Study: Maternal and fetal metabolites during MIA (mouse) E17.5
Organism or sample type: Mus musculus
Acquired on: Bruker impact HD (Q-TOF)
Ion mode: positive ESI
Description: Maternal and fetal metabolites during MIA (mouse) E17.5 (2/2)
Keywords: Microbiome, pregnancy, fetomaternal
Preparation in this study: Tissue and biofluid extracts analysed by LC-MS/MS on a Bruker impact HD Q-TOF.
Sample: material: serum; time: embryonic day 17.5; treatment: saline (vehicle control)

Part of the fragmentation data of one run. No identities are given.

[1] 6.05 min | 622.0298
> 50 %	622.0306
≤ 15 %	346.2124, 269.9341, 338.8497, 393.9908, 202.1190, 312.1295, 486.8280, 562.9364, 172.9011, 125.9808, 518.9329, 520.1145, 488.8283, 275.0176, 324.8947, 359.8880, 246.9193, 367.0318, 409.0484, 542.9215, 558.8737

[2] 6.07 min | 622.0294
> 50 %	622.0321
≤ 15 %	543.5499, 619.3721, 475.9998, 485.3271, 550.8652, 493.9101, 558.0203, 559.5383, 562.9631, 227.9975, 126.0546, 532.1436, 335.1992, 349.9408, 615.5126, 275.1057, 355.0130, 444.3317, 290.9193, 312.9899, 350.9368

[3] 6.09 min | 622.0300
> 50 %	622.0267
≤ 15 %	539.9934, 390.0914, 521.7676, 259.7943, 620.3724, 560.7233, 477.0211, 619.3593, 414.9110, 515.5461, 571.8647, 619.4239, 445.9230, 499.9678, 437.2875, 525.8994, 163.0165, 365.9196, 290.9255, 348.1277, 367.6700

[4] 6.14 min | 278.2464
> 50 %	278.2455
≤ 15 %	224.1999, 237.8982, 147.1142, 253.9123, 263.2506, 199.1338, 144.9969, 98.9880, 123.1097, 219.0398, 263.1496, 151.1455, 236.9654, 140.1098, 114.0867, 143.9908, 149.1332, 254.2958

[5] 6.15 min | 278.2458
> 50 %	278.2480
≤ 15 %	137.1390, 227.9937, 152.9601, 91.0556, 81.0700, 121.1032, 215.1771, 245.2294, 175.9127, 176.8944, 83.0855, 119.0523, 147.1199, 192.9580, 251.9359, 263.2407

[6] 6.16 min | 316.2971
> 50 %	256.2653
15–50 %	257.2670
≤ 15 %	293.2434, 149.0634, 284.2477, 278.2498, 282.9075, 256.0111, 257.1462, 265.0955, 288.1276, 219.8868, 82.9540, 210.9229, 303.2430

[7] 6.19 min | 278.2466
> 50 %	278.2463
≤ 15 %	239.0330, 214.0076, 256.8934, 269.1020, 109.0997, 156.8844, 242.9166, 263.2279, 212.8745, 170.9950, 213.2572, 234.8990, 110.9686, 163.1377, 221.9493, 251.9469, 131.0758, 101.0575, 170.1594, 221.0952, 126.8786

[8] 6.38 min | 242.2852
> 50 %	242.2886
≤ 15 %	201.9909, 220.9127, 167.0187, 168.9847, 235.0822, 84.0094, 149.0950, 190.9333, 157.1017, 151.0744, 202.9026

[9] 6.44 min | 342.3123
> 50 %	282.2794
15–50 %	301.2533, 283.2866
≤ 15 %	247.2422, 83.0873, 265.2507, 114.0941, 301.7505, 198.1804, 121.1033, 170.1505

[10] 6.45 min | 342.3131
> 50 %	282.2794
15–50 %	301.2549, 301.7542, 283.2825
≤ 15 %	247.2445, 265.2545, 284.2923, 310.2634, 302.2524, 340.2035

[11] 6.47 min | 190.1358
> 50 %	178.0788, 187.1201, 179.1311, 185.0291, 190.1351, 178.8011, 165.9458, 137.9654, 178.9324, 160.9996, 171.9912
15–50 %	141.9933, 167.9424, 176.9061

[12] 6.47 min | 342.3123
> 50 %	282.2792, 301.2536
15–50 %	301.7558, 283.2816
≤ 15 %	302.2561, 265.2502, 247.2419, 321.7697, 125.0994, 310.2564, 125.1327, 83.0867, 93.0702

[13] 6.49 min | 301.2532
> 50 %	301.2549
15–50 %	282.2768
≤ 15 %	283.2810, 280.1226, 188.0602, 190.1346, 139.1096, 188.1359, 214.0801, 178.8357, 187.0384, 197.1384, 211.0857, 219.7673, 266.2559, 155.9719, 259.1259, 125.1368, 256.1245, 179.1233, 135.1156, 160.0245

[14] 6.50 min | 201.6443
> 50 %	179.1291, 190.1354, 188.1369
15–50 %	192.1308, 199.1428, 187.8354, 179.0898, 181.1324, 161.1689, 143.9973, 170.1244, 189.1363
≤ 15 %	169.8285, 157.0997, 158.9766, 161.1181, 197.1318, 169.9284, 188.1032, 170.0170, 179.0693, 185.0572

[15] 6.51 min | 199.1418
> 50 %	135.9667, 177.2111, 123.1103
15–50 %	154.9869, 177.9604, 181.1294, 181.9781, 174.9511, 100.0776, 169.8052, 166.0447, 93.0690, 76.9294, 81.0691, 114.0881, 181.1616

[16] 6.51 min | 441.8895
> 50 %	301.2549, 441.8893
15–50 %	301.7581
≤ 15 %	179.1296, 310.2564, 338.2336, 302.1493, 321.7657, 301.1989, 202.0794, 171.1208, 211.9164, 301.9372, 419.1432, 334.7343, 424.2094, 302.2563, 341.8562, 394.2256, 358.1987, 363.9270

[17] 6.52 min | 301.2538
> 50 %	301.2523
15–50 %	282.2754
≤ 15 %	283.2869, 86.9521, 293.7191, 135.1182, 188.1378, 170.1259, 188.0644, 170.8165, 183.9798, 190.1100, 178.8261, 213.2020, 198.1336, 115.9614, 237.7419, 212.8714, 151.0387, 100.0721, 203.0605, 281.1702

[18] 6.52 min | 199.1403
> 50 %	100.0660, 163.1477, 115.9561, 180.9442, 111.1169, 166.0605, 190.1369, 126.9834, 83.0885, 187.0977, 194.9098
15–50 %	151.9769, 74.9275, 179.9066, 113.9222

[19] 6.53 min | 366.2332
> 50 %	366.2308, 338.2353
15–50 %	356.2443
≤ 15 %	303.2605, 318.2052, 352.7015, 165.1088, 163.9444, 165.0351, 286.6944, 305.2615, 270.1388, 289.2249, 334.0150, 302.2621, 238.1165, 97.9917, 229.0867, 177.0438, 257.0452, 186.0465, 256.1169

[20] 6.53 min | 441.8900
> 50 %	301.2512, 301.7544
15–50 %	302.2602
≤ 15 %	303.2464, 252.1225, 439.3558, 319.7673, 200.0145, 397.8085, 301.6715, 241.1925, 304.2536, 306.3709, 330.8083, 159.0177, 302.7607, 423.2196, 292.1253, 152.1310, 312.2132, 296.0291, 338.2287

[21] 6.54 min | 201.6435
> 50 %	179.1280, 188.1344, 190.1346, 181.1334
15–50 %	199.1456, 170.1259, 178.8085, 110.0633, 191.1360, 172.0885
≤ 15 %	144.0913, 141.0247, 180.9059, 159.9503, 170.0457, 190.0045, 158.9610

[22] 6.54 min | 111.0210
> 50 %	88.0050, 106.0168, 97.0100, 100.0121
15–50 %	98.0073, 111.0212, 99.0155, 109.0216, 107.0130, 101.0084
≤ 15 %	87.0030, 107.9410

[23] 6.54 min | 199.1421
> 50 %	101.0838, 182.8855, 153.9800, 174.9723, 190.1281, 128.1111, 159.9324, 163.1489, 115.9530, 107.9508, 181.1641, 174.9033
15–50 %	192.9094, 141.9790, 178.8691

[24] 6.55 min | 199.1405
> 50 %	133.9658, 158.9571, 180.9485, 181.1204, 133.9088, 169.9956, 192.9065, 122.0994
15–50 %	130.9629, 173.8753, 181.1672, 157.9673, 190.1346, 170.9053, 177.9893, 187.8563, 163.1492, 177.0214, 156.9802, 137.1269, 172.0233, 187.8847

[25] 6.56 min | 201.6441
> 50 %	188.1357, 190.1358
15–50 %	179.1301, 155.9715, 188.1142, 199.1443, 114.9602, 181.1355, 134.9664, 178.7982, 170.1268, 161.1147, 169.7922
≤ 15 %	174.0470, 183.0250, 197.1417, 184.0137, 122.0396, 156.9796, 141.0245, 177.9621, 169.8556

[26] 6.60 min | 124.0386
> 50 %	124.0388
≤ 15 %	78.0326, 113.9625, 116.9708

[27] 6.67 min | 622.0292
> 50 %	622.0272
15–50 %	343.1955
≤ 15 %	619.3920, 339.1683, 594.6481, 560.9822, 338.7746, 393.9741, 440.2925, 108.0113, 413.9839, 504.0410, 417.3758, 252.7505, 338.1124, 539.9988, 316.9434, 456.1656, 97.1006, 564.1330, 579.7881, 250.9115

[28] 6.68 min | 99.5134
> 50 %	99.5128
15–50 %	97.0102, 88.1375, 96.0073

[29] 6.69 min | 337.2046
> 50 %	270.2753, 277.1726, 203.0150, 191.0063, 169.0567, 233.9070, 335.3484, 171.0146, 298.3255, 320.2909, 174.9911, 196.9899, 265.9221, 149.0078, 173.9996, 265.0756, 193.0340, 213.0438, 245.0839, 140.9752, 157.0134, 169.0179

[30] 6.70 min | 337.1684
> 50 %	337.1673
15–50 %	174.9895, 189.0022
≤ 15 %	241.0872, 199.0309, 335.1811, 186.9959, 225.0975, 171.0199, 185.0292, 281.1389, 161.9629, 335.1437, 267.0919, 308.1287, 243.0608, 267.1302, 297.3130, 309.1339, 144.9966, 255.0725, 95.0849

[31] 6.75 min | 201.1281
> 50 %	178.1125
15–50 %	187.1161
≤ 15 %	140.9976, 95.0845, 169.1146, 189.2144, 138.1267, 143.9713, 183.1627, 107.0902, 117.9524, 193.0394, 150.1375, 155.9789, 177.9510, 191.9923

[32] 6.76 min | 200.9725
> 50 %	178.1122, 187.1199
15–50 %	200.9715, 83.0870, 188.1236, 169.0947, 158.9651, 179.1320
≤ 15 %	176.9611, 189.1171, 176.9861, 185.0050, 179.1073, 155.9749, 179.0210, 97.0981, 190.1236, 80.0563, 187.9971

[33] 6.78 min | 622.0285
> 50 %	622.0281
15–50 %	540.0063, 619.3646, 620.3869
≤ 15 %	555.1201, 619.4005, 530.7733, 414.0057, 329.9614, 337.2124, 340.1776, 346.1214, 182.0169, 339.1093, 337.1801, 245.9362, 411.9917, 317.1672, 331.9482, 177.1139, 290.9336, 356.0707

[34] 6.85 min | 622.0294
> 50 %	622.0294
≤ 15 %	267.9435, 331.9620, 548.9264, 575.9197, 383.8189, 529.4987, 457.9901, 525.4667, 246.9242, 540.0062, 333.7834, 371.9872, 391.9779, 518.7754, 332.7995, 532.9089, 541.0026, 281.8375, 395.9578, 505.1413, 206.9763

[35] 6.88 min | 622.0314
> 50 %	622.0278
15–50 %	619.3647, 540.0053, 557.8057
≤ 15 %	555.5283, 413.9802, 529.7314, 290.0056, 244.9044, 330.0193, 289.9455, 579.7205, 525.4212, 133.0678, 314.9420, 540.8444, 315.9090, 429.0838, 546.1260, 592.8992, 597.0414, 215.8603

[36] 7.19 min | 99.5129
> 50 %	97.0102, 99.5123
15–50 %	87.0027, 88.0065

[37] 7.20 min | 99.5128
> 50 %	88.0027, 98.0084, 87.0039
15–50 %	97.0087, 96.0084

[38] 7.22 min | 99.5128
> 50 %	99.5121
15–50 %	97.0080, 95.5204, 97.5136, 83.9991, 88.5462

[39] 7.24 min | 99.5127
> 50 %	97.0103, 88.0061, 98.0043
15–50 %	96.0059, 89.0455, 84.9456
≤ 15 %	89.1217

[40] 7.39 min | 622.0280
> 50 %	622.0292
≤ 15 %	619.3633, 240.0105, 287.9583, 469.1315, 290.9169, 261.8771, 600.0389, 173.9665, 336.0867, 477.9831, 610.0444, 229.9182, 322.1253, 543.7968, 246.9233, 411.9704, 247.9269, 285.9477, 561.0474, 344.8743, 558.0516

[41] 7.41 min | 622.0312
> 50 %	622.0256
15–50 %	619.3761
≤ 15 %	540.0036, 304.8723, 314.9044, 343.1931, 572.0208, 581.2142, 274.9390, 414.9642, 225.0666, 583.0433, 377.1104, 265.9426, 515.2910, 531.0366, 123.0559, 293.2273, 380.9570, 245.9484, 336.9508, 94.9559

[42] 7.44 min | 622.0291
> 50 %	622.0306
15–50 %	619.3551
≤ 15 %	450.0342, 620.3604, 268.9920, 450.4719, 544.2089, 619.5769, 475.9945, 558.0223, 158.9885, 331.2034, 620.4061, 494.0080, 450.8142, 415.9671, 331.9561, 521.6060, 373.9620, 313.2029, 139.0122, 147.9526

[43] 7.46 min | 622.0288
> 50 %	622.0267
≤ 15 %	475.9922, 620.3629, 204.9838, 237.1160, 254.9239, 123.1220, 166.0574, 228.9402, 619.3089, 195.0346, 558.0200, 217.0131, 89.0592, 287.9489, 582.1274, 212.9099, 232.9821, 393.9771, 477.2758, 559.2136, 291.9300

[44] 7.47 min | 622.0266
> 50 %	622.0308
≤ 15 %	619.3685, 248.9778, 539.9955, 412.3465, 575.8767, 455.9774, 352.9330, 394.9814, 146.1105, 208.9176, 262.9774, 351.4362, 99.0751, 83.0216, 245.0631, 420.7661, 565.9280, 365.9787, 434.8289, 452.2306, 554.8840

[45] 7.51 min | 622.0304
> 50 %	622.0331
≤ 15 %	540.0092, 619.3460, 229.9253, 338.0944, 459.7580, 331.9477, 265.9466, 134.0446, 332.8185, 527.6792, 575.0093, 245.9369, 330.7532, 415.9796, 117.0891, 143.1166, 286.9348, 385.7930, 396.8869, 550.6934, 560.5672

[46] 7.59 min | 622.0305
> 50 %	622.0303
15–50 %	619.3800
≤ 15 %	117.0915, 233.1686, 620.3519, 540.0052, 320.8768, 386.9924, 291.9680, 337.1009, 390.8504, 174.9986, 478.0096, 560.0096, 581.3444, 195.1100, 573.3639, 614.9122, 212.9138, 351.9620, 609.5086, 200.0075

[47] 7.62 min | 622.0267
> 50 %	622.0313
15–50 %	233.1735, 619.3661
≤ 15 %	341.1795, 331.9523, 117.0881, 620.3698, 574.3555, 519.7192, 115.0793, 80.9430, 337.2000, 596.3605, 355.1994, 292.9186, 535.0009, 308.2782, 339.2325, 551.6687, 334.7937, 475.9937, 515.3157

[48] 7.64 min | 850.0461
> 50 %	807.9924
15–50 %	850.0585, 808.9969, 248.9191
≤ 15 %	675.9774, 695.9882, 201.8488, 413.7862, 438.7226, 667.8784, 807.9120, 433.1443, 813.5704, 317.0113, 405.2292, 550.0410, 337.0129, 241.9483, 783.4757, 485.7141, 670.8251, 543.9691

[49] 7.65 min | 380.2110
> 50 %	357.1985
15–50 %	171.0327, 199.0249, 203.0218, 205.0155, 191.0048, 91.0579, 314.8208, 355.1953, 369.2452, 241.0608
≤ 15 %	147.0106, 189.0109, 339.2203, 195.0749, 225.2198, 308.8738, 310.8465, 332.2205, 353.1276, 376.7734, 377.8927

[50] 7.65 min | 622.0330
> 50 %	622.0282
15–50 %	540.0001
≤ 15 %	619.3775, 175.1299, 315.9648, 130.9844, 414.9715, 552.1329, 595.5269, 188.9509, 337.1852, 146.1181, 225.9026, 234.8322, 333.9391, 184.9862, 198.9590, 227.9275, 233.1749, 375.9566, 245.9076, 332.9420

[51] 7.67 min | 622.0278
> 50 %	622.0323
15–50 %	175.1340
≤ 15 %	117.0918, 413.9772, 233.1770, 331.9613, 106.0306, 224.1712, 415.9658, 619.3830, 205.0590, 611.5202, 620.3331, 201.9705, 245.9352, 483.6960, 532.8707, 619.5789, 246.9258, 350.2024, 575.8494, 589.4559

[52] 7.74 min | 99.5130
> 50 %	97.0109
15–50 %	88.0041, 96.0088, 98.0067, 88.0236, 87.0053
≤ 15 %	92.9485

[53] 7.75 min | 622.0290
> 50 %	622.0314
≤ 15 %	619.3842, 290.9316, 620.3596, 540.0158, 157.1153, 580.6704, 152.9843, 333.9510, 146.1101, 236.9840, 267.9355, 117.0914, 175.1351, 345.8629, 303.8039, 339.8523, 393.9691, 423.2827, 490.6532, 577.4193, 339.2346

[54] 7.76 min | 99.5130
> 50 %	88.0043, 97.0096
15–50 %	91.0088, 97.0797

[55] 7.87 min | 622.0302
> 50 %	622.0269
15–50 %	540.0091
≤ 15 %	619.3682, 88.0961, 542.0184, 581.2209, 336.9489, 535.0006, 576.8558, 435.7079, 583.2072, 475.9926, 268.9720, 440.8520, 181.9842, 556.6841, 269.9325, 365.1437, 600.8065, 619.3132, 250.9701, 338.0273

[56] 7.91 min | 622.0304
> 50 %	622.0327
15–50 %	619.3726
≤ 15 %	540.0050, 475.9904, 299.3185, 331.9562, 99.0771, 226.9826, 245.9449, 378.9963, 290.9276, 310.9893, 352.9630, 519.6774, 477.9838, 95.0125, 573.6486, 420.8182, 546.6791, 153.9334, 289.9301, 548.9298

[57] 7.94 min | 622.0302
> 50 %	622.0289
15–50 %	393.9810, 619.3618, 475.9981, 540.0186
≤ 15 %	108.0437, 415.9735, 557.6312, 206.9321, 287.3205, 573.3762, 293.8825, 417.9875, 555.0226, 598.2747, 240.0817, 151.1071, 274.9111, 304.2647, 314.8716, 247.9273, 249.1482

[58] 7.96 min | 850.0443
> 50 %	807.9988
15–50 %	809.0024, 543.9572, 850.0427, 675.9833, 612.7278, 804.5323, 557.7114, 768.0475
≤ 15 %	750.0181, 806.4280, 430.9427, 722.5027, 248.9250, 554.7688, 693.9876, 471.9551, 674.5040, 317.9094, 269.9343, 411.6792, 450.0544

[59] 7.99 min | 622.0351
> 50 %	619.3736, 150.9998, 548.5957, 351.9633, 462.3572, 352.9518, 83.0208, 246.9313, 248.8688, 332.9637, 475.9854, 233.9092, 308.9413, 558.0330, 263.9584, 275.8566, 540.4788, 158.0109, 228.8268, 390.7927, 426.7999, 411.9919

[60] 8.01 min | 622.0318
> 50 %	622.0245
≤ 15 %	540.0027, 619.3356, 620.4052, 596.7136, 245.9313, 395.9763, 593.6212, 170.9736, 442.7791, 289.9459, 204.1476, 448.4741, 475.9976, 541.9060, 349.9686, 539.9590, 243.9467, 324.8275, 500.8380, 539.8250, 593.6853

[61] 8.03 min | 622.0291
> 50 %	622.0281
≤ 15 %	619.3577, 287.9467, 620.3757, 581.1229, 540.0052, 558.0253, 440.8205, 162.9079, 206.9791, 577.5172, 221.8673, 444.7237, 268.9805, 413.9820, 539.9635, 580.4706, 384.7321, 495.9984, 560.7103, 248.8258, 459.9583

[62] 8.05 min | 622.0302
> 50 %	622.0334
15–50 %	620.3661, 619.3739, 290.9380
≤ 15 %	351.9431, 175.1386, 356.7220, 384.9007, 341.8153, 385.1720, 619.4075, 451.3208, 527.7299, 576.7263, 235.9460, 352.8604, 364.3622, 594.6879, 341.9371, 574.7272, 155.0167, 291.9353

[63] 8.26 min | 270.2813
> 50 %	270.2825
≤ 15 %	268.2800, 257.0214, 208.8841, 149.1321, 243.9239, 250.0992, 247.9290, 142.9607, 186.9610, 161.1312, 80.9474, 240.0459
